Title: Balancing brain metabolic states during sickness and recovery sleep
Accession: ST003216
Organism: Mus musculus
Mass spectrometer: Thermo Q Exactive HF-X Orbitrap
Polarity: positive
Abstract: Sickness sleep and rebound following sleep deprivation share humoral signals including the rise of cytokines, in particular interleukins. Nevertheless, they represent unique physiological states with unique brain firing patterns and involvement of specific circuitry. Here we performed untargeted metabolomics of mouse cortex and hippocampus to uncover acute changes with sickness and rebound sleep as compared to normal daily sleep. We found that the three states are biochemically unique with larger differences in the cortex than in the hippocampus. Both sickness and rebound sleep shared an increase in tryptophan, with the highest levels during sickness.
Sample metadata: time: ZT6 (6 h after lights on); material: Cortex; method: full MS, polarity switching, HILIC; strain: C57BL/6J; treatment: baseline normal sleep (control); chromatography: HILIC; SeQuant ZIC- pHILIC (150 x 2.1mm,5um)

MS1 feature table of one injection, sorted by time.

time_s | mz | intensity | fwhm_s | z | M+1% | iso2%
394 | 109.063 | 3.9e6 | 11 | - | - | -
394 | 356.117 | 4.0e5 | 14 | - | - | -
396 | 392.148 | 2.0e6 | 7 | 1 | 17 | -
396 | 156.088 | 6.4e5 | 14 | - | - | -
396 | 156.057 | 6.0e5 | 18 | - | - | -
396 | 127.123 | 4.8e5 | 15 | - | - | -
397 | 288.289 | 8.4e5 | 15 | 1 | 21 | -
397 | 156.089 | 4.8e5 | 10 | - | - | -
398 | 132.102 | 2.9e6 | 15 | - | - | -
398 | 156.074 | 7.4e5 | 5 | - | - | -
398 | 223.034 | 3.0e5 | 25 | - | - | -
399 | 135.101 | 2.8e6 | 17 | - | - | -
399 | 212.117 | 2.6e5 | 6 | - | - | -
400 | 201.052 | 3.0e6 | 17 | 1 | 5 | -
400 | 212.099 | 1.7e6 | 7 | - | - | -
400 | 279.029 | 2.8e5 | 14 | - | - | -
401 | 190.107 | 4.3e6 | 52 | 1 | 9 | -
401 | 224.113 | 2.8e6 | 14 | 1 | 10 | -
401 | 212.104 | 3.5e5 | 38 | - | - | -
401 | 304.115 | 2.9e5 | 14 | - | - | -
402 | 125.071 | 3.3e6 | 8 | - | - | -
402 | 140.143 | 9.1e5 | 20 | 1 | 11 | -
403 | 234.077 | 2.3e6 | 92 | - | - | -
403 | 122.081 | 2.2e6 | 10 | - | - | -
403 | 139.050 | 1.4e6 | 19 | - | - | -
403 | 250.051 | 6.1e5 | 103 | - | - | -
403 | 276.195 | 5.2e5 | 203 | - | - | -
405 | 192.087 | 1.3e6 | 12 | 1 | 7 | 6
405 | 112.050 | 1.0e6 | 3 | - | - | -
405 | 212.090 | 9.5e5 | 33 | - | - | -
405 | 315.158 | 8.1e5 | 68 | - | - | -
406 | 214.091 | 5.3e6 | 6 | - | - | -
406 | 155.010 | 3.7e5 | 16 | - | - | -
408 | 239.139 | 4.6e6 | 165 | - | - | -
408 | 189.074 | 6.8e5 | 6 | - | - | -
408 | 245.161 | 6.1e5 | 12 | - | - | -
408 | 158.081 | 2.8e5 | 118 | - | - | -
409 | 86.060 | 1.5e6 | 27 | - | - | -
409 | 246.130 | 1.3e6 | 9 | 2 | 26 | -
409 | 491.253 | 1.1e6 | 7 | 1 | 20 | -
409 | 175.071 | 9.5e5 | 11 | - | - | -
409 | 261.144 | 4.1e5 | 8 | - | - | -
409 | 158.045 | 3.0e5 | 19 | - | - | -
410 | 83.060 | 1.1e6 | 27 | - | - | -
410 | 455.180 | 4.7e5 | 8 | - | - | -
411 | 227.079 | 3.0e5 | 10 | - | - | -
411 | 391.960 | 2.6e5 | 43 | - | - | -
413 | 146.060 | 7.0e5 | 11 | - | - | -
413 | 415.211 | 5.3e5 | 8 | - | - | -
413 | 126.055 | 4.6e5 | 18 | - | - | -
413 | 144.081 | 3.2e5 | 14 | - | - | -
413 | 379.055 | 3.0e5 | 8 | - | - | -
413 | 225.131 | 2.7e5 | 18 | - | - | -
413 | 256.165 | 2.7e5 | 115 | - | - | -
414 | 204.087 | 2.1e6 | 16 | 1 | 6 | -
414 | 186.076 | 7.8e5 | 16 | - | - | -
414 | 222.097 | 6.6e5 | 18 | - | - | -
414 | 159.092 | 3.7e5 | 11 | - | - | -
414 | 132.081 | 2.7e5 | 12 | - | - | -
415 | 118.065 | 4.4e5 | 14 | - | - | -
415 | 295.128 | 3.0e5 | 7 | - | - | -
416 | 209.056 | 5.3e5 | 10 | - | - | -
416 | 144.066 | 3.0e5 | 36 | - | - | -
417 | 245.077 | 1.4e6 | 10 | 1 | 11 | -
417 | 206.139 | 4.9e5 | 7 | - | - | -
417 | 100.039 | 3.7e5 | 9 | - | - | -
417 | 118.050 | 2.9e5 | 7 | - | - | -
418 | 177.087 | 2.8e5 | 11 | - | - | -
418 | 155.045 | 2.7e5 | 11 | - | - | -
419 | 218.113 | 3.1e5 | 14 | - | - | -
419 | 248.124 | 2.6e5 | 10 | - | - | -
420 | 148.097 | 9.1e5 | 27 | - | - | -
420 | 204.053 | 6.1e5 | 43 | - | - | -
420 | 207.097 | 3.4e5 | 11 | - | - | -
420 | 208.045 | 3.0e5 | 30 | - | - | -
422 | 313.983 | 9.7e5 | 33 | - | - | -
422 | 282.083 | 3.4e5 | 8 | - | - | -
423 | 130.086 | 2.4e6 | 5 | - | - | -
423 | 113.035 | 6.1e5 | 7 | - | - | -
424 | 132.102 | 3.6e6 | 67 | - | - | -
424 | 112.087 | 3.6e6 | 5 | - | - | -
424 | 125.071 | 3.5e6 | 32 | - | - | -
424 | 139.119 | 3.0e6 | 5 | - | - | -
424 | 101.071 | 2.8e6 | 5 | - | - | -
424 | 150.058 | 2.1e6 | 8 | - | - | -
424 | 202.180 | 1.3e6 | 5 | - | - | -
424 | 83.060 | 1.1e6 | 15 | - | - | -
424 | 125.036 | 8.1e5 | 39 | - | - | -
424 | 168.069 | 7.6e5 | 32 | - | - | -
424 | 113.071 | 7.5e5 | 6 | - | - | -
424 | 123.055 | 6.3e5 | 62 | - | - | -
424 | 95.060 | 5.2e5 | 5 | - | - | -
424 | 206.103 | 3.7e5 | 7 | - | - | -
424 | 86.096 | 3.5e5 | 12 | - | - | -
424 | 109.076 | 3.5e5 | 6 | - | - | -
424 | 129.102 | 3.3e5 | 7 | - | - | -
424 | 111.055 | 3.2e5 | 7 | - | - | -
424 | 103.050 | 2.6e5 | 5 | - | - | -
425 | 161.056 | 4.2e5 | 6 | - | - | -
426 | 152.057 | 1.5e6 | 10 | - | - | -
